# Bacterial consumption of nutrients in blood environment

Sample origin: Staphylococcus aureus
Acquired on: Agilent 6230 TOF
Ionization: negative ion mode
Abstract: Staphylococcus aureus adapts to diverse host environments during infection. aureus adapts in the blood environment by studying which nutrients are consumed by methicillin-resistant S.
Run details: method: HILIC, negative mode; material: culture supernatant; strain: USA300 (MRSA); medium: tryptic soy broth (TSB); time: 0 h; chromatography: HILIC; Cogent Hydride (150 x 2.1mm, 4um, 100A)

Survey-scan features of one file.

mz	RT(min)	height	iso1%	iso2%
304.968	1.52	1.9e4	-	-
414.102	1.52	1.9e4	-	-
384.092	1.52	1.6e4	-	-
400.086	1.52	1.6e4	-	-
305.085	1.52	1.5e4	-	-
249.065	1.52	1.5e4	-	-
337.059	1.53	5.6e4	-	-
535.190	1.53	5.2e4	-	-
395.153	1.53	4.3e4	-	-
79.957	1.53	4.2e4	-	-
194.995	1.53	3.7e4	-	-
557.240	1.53	3.5e4	-	-
160.060	1.53	2.9e4	-	-
132.029	1.53	2.8e4	-	-
735.282	1.53	2.7e4	-	-
415.093	1.53	2.5e4	-	-
207.993	1.53	2.4e4	-	-
314.097	1.53	2.1e4	-	-
478.175	1.53	1.8e4	-	-
201.965	1.53	1.5e4	-	-
559.180	1.53	1.5e4	-	-
378.020	1.53	1.1e4	-	-
461.178	1.55	4.0e4	-	-
768.344	1.55	3.4e4	53	-
475.190	1.55	3.2e4	-	-
703.274	1.55	2.6e4	-	-
276.085	1.55	2.3e4	-	-
391.156	1.55	2.3e4	-	-
268.057	1.55	2.2e4	-	-
317.101	1.55	2.1e4	-	-
229.041	1.55	2.0e4	-	-
207.027	1.55	1.5e4	-	-
173.010	1.55	1.5e4	-	-
219.051	1.55	1.1e4	-	-
163.059	1.57	5.6e4	-	-
441.201	1.57	5.4e4	-	-
580.199	1.57	5.0e4	-	-
379.118	1.57	4.6e4	-	-
262.059	1.57	3.7e4	-	-
402.149	1.57	3.4e4	-	-
